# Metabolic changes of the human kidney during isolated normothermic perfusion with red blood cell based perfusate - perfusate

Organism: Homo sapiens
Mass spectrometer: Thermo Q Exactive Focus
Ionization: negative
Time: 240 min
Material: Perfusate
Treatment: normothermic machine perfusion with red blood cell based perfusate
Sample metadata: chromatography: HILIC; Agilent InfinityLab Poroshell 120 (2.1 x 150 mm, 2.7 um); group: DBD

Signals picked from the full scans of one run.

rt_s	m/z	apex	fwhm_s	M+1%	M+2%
1013	175.020	1.2e5	6	-	-
1013	119.070	4.2e4	6	-	-
1013	123.022	7.5e4	261	-	-
1015	78.959	1.0e5	7	-	-
1015	91.031	4.9e4	3	-	-
1015	305.875	3.9e4	8	-	-
1016	103.040	1.7e5	390	-	-
1016	174.899	4.2e4	10	-	-
1017	175.006	3.3e4	2	-	-
1019	174.892	1.1e5	3	-	-
1019	175.018	1.4e5	6	-	-
1019	119.069	5.3e4	2	-	-
1020	78.958	1.4e5	7	-	-
1020	136.991	6.8e4	40	-	-
1020	95.980	1.6e5	147	-	-
1021	119.000	5.5e4	2	-	-
1023	174.894	1.4e5	9	-	-
1023	207.139	3.2e4	21	-	-
1023	119.000	5.1e4	7	-	-
1024	78.959	1.5e5	4	-	-
1024	174.899	4.9e4	8	-	-
1025	130.060	3.0e4	9	-	-
1027	125.900	3.6e4	22	-	-
1028	91.031	4.5e4	4	-	-
1028	76.970	7.1e4	2	-	-
1028	117.056	3.8e4	60	-	-
1029	175.018	1.4e5	16	-	-
1029	174.908	3.1e4	3	-	-
1030	162.982	7.8e4	602	-	-
1032	78.958	1.3e5	5	-	-
1032	91.031	5.4e4	7	-	-
1033	174.899	4.6e4	8	-	-
1033	85.029	5.1e4	53	-	-
1034	76.970	6.9e4	5	-	-
1036	78.958	1.2e5	5	-	-
1037	78.958	1.4e5	7	-	-
1038	119.069	5.3e4	3	-	-
1038	91.031	5.0e4	3	-	-
1039	76.970	6.0e4	5	-	-
1039	115.007	2.0e5	9	-	-
1039	174.894	1.4e5	10	-	-
1039	119.000	5.2e4	6	-	-
1040	175.020	1.3e5	5	-	-
1040	78.958	1.6e5	9	-	-
1040	159.077	3.1e4	11	-	-
1042	91.031	5.4e4	6	-	-
1042	119.070	5.2e4	5	-	-
1043	228.004	9.7e4	294	-	-
1044	124.040	6.8e4	245	-	-
1044	120.035	1.7e5	417	-	-
1044	183.004	3.3e4	102	-	-
1044	125.900	3.0e4	7	-	-
1046	228.009	3.1e4	23	-	-
1047	125.900	4.1e4	7	-	-
1048	91.031	5.1e4	4	-	-
1048	174.899	3.4e4	4	-	-
1048	175.017	1.3e5	6	-	-
1049	76.970	6.8e4	6	-	-
1050	78.958	1.4e5	9	-	-
1051	175.018	1.4e5	3	-	-
1052	174.907	3.0e4	9	-	-
1053	76.970	6.4e4	7	-	-
1054	136.991	6.7e4	43	-	-
1054	78.958	1.5e5	10	-	-
1055	91.031	5.5e4	5	-	-
1056	174.895	1.4e5	5	-	-
1056	119.001	5.2e4	8	-	-
1056	125.900	3.5e4	8	-	-
1058	76.970	6.0e4	3	-	-
1059	78.958	1.4e5	7	-	-
1060	91.031	5.6e4	4	-	-
1060	174.896	1.4e5	3	-	-
1060	175.020	1.2e5	1	-	-
1060	119.070	4.8e4	2	-	-
1061	78.958	1.4e5	6	-	-
1061	76.970	6.4e4	3	-	-
1061	174.893	1.2e5	4	-	-
1062	181.071	3.4e4	7	-	-
1063	91.031	5.5e4	3	-	-
1063	143.071	7.2e4	372	-	-
1064	125.900	3.4e4	8	-	-
1065	174.899	4.1e4	6	-	-
1066	175.020	1.2e5	5	-	-
1066	91.031	4.9e4	2	-	-
1066	119.070	4.6e4	3	-	-
1067	360.958	7.4e4	236	-	-
1067	85.029	4.8e4	114	-	-
1067	130.060	2.9e4	8	-	-
1068	105.019	1.2e5	151	-	-
1069	159.077	3.4e4	24	-	-
1070	76.970	6.6e4	9	-	-
1070	125.900	3.3e4	12	-	-
1072	174.895	1.3e5	5	-	-
1072	78.958	1.3e5	13	-	-
1074	91.031	4.9e4	6	-	-
1075	140.986	8.3e4	140	-	-
1075	175.020	1.2e5	4	-	-
1075	76.970	6.3e4	2	-	-
1076	119.070	4.6e4	3	-	-
1076	91.031	4.1e4	3	-	-
1076	174.895	1.3e5	11	-	-
1077	130.060	3.1e4	5	-	-
1078	138.019	7.1e4	517	-	-
1079	159.077	3.2e4	6	-	-
1079	91.031	4.3e4	4	-	-
1079	125.900	3.3e4	4	-	-
1081	131.071	5.5e4	351	-	-
1081	125.900	3.4e4	8	-	-
1081	159.077	3.3e4	3	-	-
1082	151.061	4.8e4	228	-	-
1082	91.031	4.3e4	1	-	-
1082	118.999	5.0e4	7	-	-
1082	174.893	9.7e4	6	-	-
1083	78.958	1.4e5	9	-	-
1084	76.970	7.8e4	15	-	-
1084	256.871	6.3e4	237	-	-
1084	119.070	4.6e4	5	-	-
1084	74.033	3.9e4	449	-	-
1086	276.887	5.2e4	170	-	-
1086	175.019	1.2e5	6	-	-
1086	91.031	4.2e4	3	-	-
1087	78.958	1.3e5	11	-	-
1088	174.894	1.3e5	7	-	-
1088	119.000	5.1e4	6	-	-
1088	434.833	3.8e4	106	-	-
1088	122.025	3.8e4	242	-	-
1089	119.070	4.7e4	14	-	-
1090	159.077	3.1e4	14	-	-
1091	229.001	7.9e4	279	-	-
1091	91.031	4.7e4	5	-	-
1091	374.865	3.7e4	51	-	-
1091	78.959	1.1e5	12	-	-
1094	76.970	7.1e4	14	-	-
1095	174.899	3.8e4	19	-	-
1096	174.896	1.1e5	9	-	-
1096	91.031	4.6e4	4	-	-
1097	125.900	2.9e4	4	-	-
1098	91.031	5.6e4	4	-	-
1099	175.020	1.0e5	14	-	-
1103	174.893	1.0e5	3	-	-
1105	125.900	3.3e4	7	-	-
1105	76.970	7.5e4	2	-	-
1108	342.947	4.5e4	135	-	-
1108	96.977	1.1e5	59	-	-
1109	118.999	4.7e4	10	-	-
1109	151.040	3.8e4	243	-	-
1109	125.900	3.6e4	5	-	-
1110	228.009	3.4e4	10	-	-
1110	174.895	9.6e4	10	-	-
1110	119.001	5.0e4	6	-	-
1110	91.031	4.5e4	5	-	-
1113	91.031	4.9e4	3	-	-
1113	384.903	2.9e4	33	-	-
1114	174.899	3.5e4	4	-	-
1114	76.970	8.3e4	11	-	-
1114	159.077	3.2e4	8	-	-
1115	136.991	7.0e4	158	-	-
1115	202.035	4.3e4	149	-	-
1116	78.959	6.7e4	24	-	-
1116	193.027	4.1e4	31	-	-
1117	125.900	3.3e4	8	-	-
1117	91.031	4.5e4	6	-	-
1118	111.000	5.7e4	376	-	-
1119	156.005	1.8e5	507	-	-
1120	334.848	2.1e5	81	17	-
1120	294.993	8.5e4	51	-	-
1120	276.879	8.0e4	250	-	-
1120	91.031	4.4e4	3	-	-
1120	372.970	3.2e4	35	-	-
1121	464.036	1.5e5	361	-	-
1121	348.103	1.2e5	436	-	-
1121	250.145	5.5e4	418	-	-
1121	119.070	5.0e4	12	-	-
1122	254.938	4.3e4	59	-	-
1123	332.084	1.3e5	440	18	-
1123	349.098	7.6e4	290	-	-
1123	428.911	4.3e4	41	-	-
1123	412.826	3.8e4	40	-	-
1123	353.859	5.4e4	43	-	-
1123	125.900	4.5e4	7	-	-
1123	91.031	4.2e4	3	-	-
1124	245.015	1.0e5	326	-	-
1124	76.970	9.4e4	6	-	-
1124	430.836	6.4e4	45	-	-
1124	253.933	9.9e4	53	-	-
1124	368.944	7.4e4	57	-	-
1124	390.878	6.5e4	43	-	-
1124	372.867	4.4e4	42	-	-
1124	424.077	3.9e4	106	-	-
1124	157.005	1.1e5	423	-	-
1124	114.936	4.6e4	84	-	-
1124	298.895	4.1e4	37	-	-
1125	331.910	7.7e4	47	-	-
1125	324.937	6.4e4	103	-	-
1125	314.897	3.5e4	51	-	-
1126	140.986	9.6e4	104	-	-
1126	91.031	4.0e4	2	-	-
1127	174.899	4.0e4	17	-	-
1128	288.082	6.1e4	39	-	-
1128	173.072	6.3e4	419	-	-
1128	236.920	8.1e4	54	-	-
1129	254.931	7.1e4	52	-	-
1129	91.031	4.2e4	3	-	-
1129	306.926	3.2e4	43	-	-
1129	125.900	4.0e4	6	-	-
1130	266.908	3.5e4	53	-	-
1130	196.895	9.2e4	221	-	-
1130	174.893	6.2e4	13	-	-
1131	408.888	1.0e5	47	22	-
1131	125.900	4.4e4	5	-	-
1131	91.031	3.4e4	3	-	-
1131	76.970	8.0e4	3	-	-
1131	313.900	4.8e4	51	-	-
1131	190.035	3.3e4	71	-	-
1131	294.831	2.9e4	38	-	-
1132	168.980	1.5e5	374	-	-
1132	235.922	1.1e5	61	-	-
1132	356.907	4.7e4	52	-	-
1132	96.960	9.0e4	61	-	-
1132	118.999	5.0e4	14	-	-
1132	216.912	2.9e4	49	-	-
1132	147.946	4.0e4	147	-	-
1133	76.970	9.3e4	2	-	-
1133	158.952	4.3e4	8	-	-
1134	174.899	4.3e4	7	-	-
1134	344.997	4.9e4	39	-	-
1134	91.031	4.1e4	2	-	-
1134	180.900	9.9e4	294	12	-
1135	294.890	1.4e5	50	-	-
1135	125.900	3.6e4	5	-	-
1135	76.970	8.2e4	3	-	-
1136	175.020	4.4e4	2	-	-
1136	119.070	4.4e4	3	-	-
1136	91.031	4.2e4	7	-	-
1136	167.983	2.1e5	355	-	-
1136	96.977	1.3e5	30	-	-
1136	270.925	2.9e4	46	-	-
1137	119.000	5.2e4	4	-	-
1137	174.895	5.1e4	4	-	-
1137	167.057	1.7e5	354	-	-
1138	125.900	3.4e4	3	-	-
1139	137.035	3.5e4	311	-	-
1140	78.958	5.6e4	11	-	-
1140	125.900	3.8e4	9	-	-
1141	76.970	8.4e4	4	-	-
1141	174.899	4.9e4	5	-	-
1142	167.987	5.0e4	262	-	-
1142	288.949	3.5e4	56	-	-
1142	91.031	3.6e4	3	-	-
1144	119.070	4.7e4	6	-	-
1144	175.019	4.1e4	15	-	-
1145	119.001	4.8e4	8	-	-
1147	388.893	5.0e4	52	-	-
1147	119.070	4.1e4	2	-	-
1148	139.007	4.0e4	61	-	-
1148	76.970	9.7e4	3	-	-
1148	285.919	7.4e4	74	-	-
1149	316.044	5.4e4	60	-	-
1149	292.086	4.7e4	47	-	-
1149	91.031	3.8e4	9	-	-
1149	125.900	3.3e4	4	-	-
1150	148.973	4.1e4	212	-	-
1151	96.977	1.3e5	15	-	-
1151	110.975	3.5e4	54	-	-
1151	265.147	7.7e4	79	-	-
1152	78.959	3.6e4	3	-	-
1152	125.900	3.5e4	5	-	-
1153	357.103	4.1e4	73	-	-
1153	76.970	1.0e5	4	-	-
1153	197.903	5.0e4	76	-	-
1154	196.910	1.1e5	85	-	-
1154	112.955	4.5e4	91	-	-
1154	79.956	2.9e4	4	-	-
1154	91.031	3.2e4	3	-	-
1155	273.883	1.8e5	101	-	-
1156	286.916	3.2e4	49	-	-
1156	76.970	9.1e4	2	-	-
1156	158.952	8.3e4	49	-	-
1159	118.999	4.1e4	16	-	-
1160	289.076	2.3e5	63	-	-
1160	272.063	1.0e5	109	-	-
1160	350.860	4.9e4	74	-	-
1160	213.963	4.6e4	81	-	-
1160	79.956	3.2e4	3	-	-
1161	76.970	1.1e5	7	-	-
1161	236.929	9.2e4	53	-	-
1162	270.889	5.1e4	76	-	-
1162	270.062	4.7e4	47	-	-
1163	125.900	3.5e4	7	-	-
1164	290.077	4.4e4	41	-	-
1164	125.900	4.4e4	5	-	-
1165	76.970	1.1e5	3	-	-
1166	217.854	4.6e4	54	-	-
1167	119.001	3.8e4	3	-	-
1168	96.977	1.5e5	5	-	-
1168	76.970	1.0e5	6	-	-
1168	132.030	3.2e4	57	-	-
1169	125.900	3.0e4	5	-	-
1173	91.031	2.9e4	59	-	-
1173	119.000	4.4e4	8	-	-
1173	125.900	3.5e4	7	-	-
1174	184.994	1.1e5	379	-	-
1175	119.069	4.3e4	10	-	-
1175	147.049	3.0e4	91	-	-
1176	76.970	1.1e5	4	-	-
1176	96.977	1.4e5	10	-	-
1176	156.012	6.1e4	438	-	-
1176	174.899	4.8e4	60	-	-
1177	79.956	2.9e4	7	-	-
1178	159.077	3.3e4	25	-	-
1179	232.979	1.5e5	146	-	-
1179	168.050	1.4e5	244	-	-
1180	125.900	3.1e4	5	-	-
1181	125.900	3.8e4	7	-	-
1182	76.970	1.2e5	9	-	-
1182	79.956	2.9e4	6	-	-
1183	119.070	4.1e4	12	-	-
1183	436.059	9.9e4	160	-	-
1183	244.961	8.4e4	199	-	-
1183	187.072	4.0e4	81	-	-
1183	249.986	3.2e4	71	-	-
1185	348.934	4.6e4	84	-	-
1185	125.900	3.7e4	7	-	-
1187	615.174	6.8e4	121	-	-
1188	96.977	1.4e5	7	-	-
1191	76.970	1.2e5	3	-	-
1192	368.081	1.2e5	153	-	-
1192	220.971	5.6e4	94	-	-
1193	76.970	1.2e5	3	-	-
1194	96.977	1.3e5	2	-	-
1195	157.976	5.1e4	214	-	-
1196	125.900	3.0e4	5	-	-
1196	160.061	3.2e4	211	-	-
1197	96.977	1.5e5	3	-	-
1197	119.070	3.5e4	4	-	-
1198	96.977	1.4e5	2	-	-
1198	229.119	7.4e4	95	-	-
1199	248.989	3.3e4	35	-	-
1200	96.977	1.4e5	2	-	-
1200	76.970	1.3e5	4	-	-
1200	292.115	4.5e4	61	-	-
1202	79.956	2.9e4	6	-	-
1202	153.992	4.0e4	219	-	-
1204	313.931	5.8e4	108	-	-
1204	76.970	1.2e5	9	-	-
1204	140.986	5.2e4	15	-	-
1204	248.988	3.5e4	44	-	-
1205	119.000	3.8e4	5	-	-
1207	173.957	1.0e5	169	-	-
1207	557.150	4.1e4	94	-	-
1208	119.070	3.4e4	4	-	-
1209	236.953	1.0e5	111	-	-
1209	125.900	3.1e4	8	-	-
1209	214.022	3.8e4	86	-	-
1210	96.977	1.4e5	4	-	-
1211	119.001	3.3e4	4	-	-
1213	96.977	1.4e5	4	-	-
1214	237.950	1.2e5	97	-	-
1215	151.026	1.3e5	211	-	-
1215	154.947	1.2e5	162	-	-
1215	364.055	8.2e4	208	-	-
1216	76.970	1.2e5	7	-	-
1217	144.975	7.6e4	236	-	-
1218	125.900	3.1e4	23	-	-
1219	555.154	2.1e5	154	32	-
1219	210.931	1.1e5	123	-	-
1219	96.977	1.3e5	5	-	-
1219	76.970	1.3e5	5	-	-
1221	119.001	2.9e4	4	-	-
1222	96.977	1.3e5	2	-	-
1222	140.986	4.9e4	5	-	-
1224	96.977	1.4e5	2	-	-
1225	304.078	5.4e4	95	-	-
1227	96.977	1.4e5	8	-	-
1227	140.986	4.4e4	4	-	-
1227	208.934	2.4e5	146	-	-
1228	76.970	1.3e5	6	-	-
1229	232.924	4.0e4	125	-	-
1232	577.135	3.5e4	107	-	-
1235	96.985	3.9e4	257	-	-
1236	96.977	1.4e5	2	-	-
1236	119.001	3.0e4	6	-	-
1237	76.970	1.5e5	8	-	-
1238	96.977	1.4e5	2	-	-
1241	95.980	2.4e5	306	-	-
1241	96.977	1.5e5	8	-	-
1247	96.977	1.4e5	3	-	-
1248	119.069	3.2e4	24	-	-
1250	96.977	1.4e5	4	-	-
1251	240.871	4.8e4	172	-	-
1253	143.915	8.0e4	235	-	-
1253	96.977	1.3e5	2	-	-
1255	96.977	1.4e5	2	-	-
1257	76.970	1.4e5	22	-	-
1258	370.060	1.4e5	214	-	-
1258	96.977	1.6e5	4	-	-
1263	96.977	1.4e5	2	-	-
1267	76.970	1.4e5	18	-	-
1268	238.870	3.6e4	158	-	-
1272	96.977	1.5e5	13	-	-
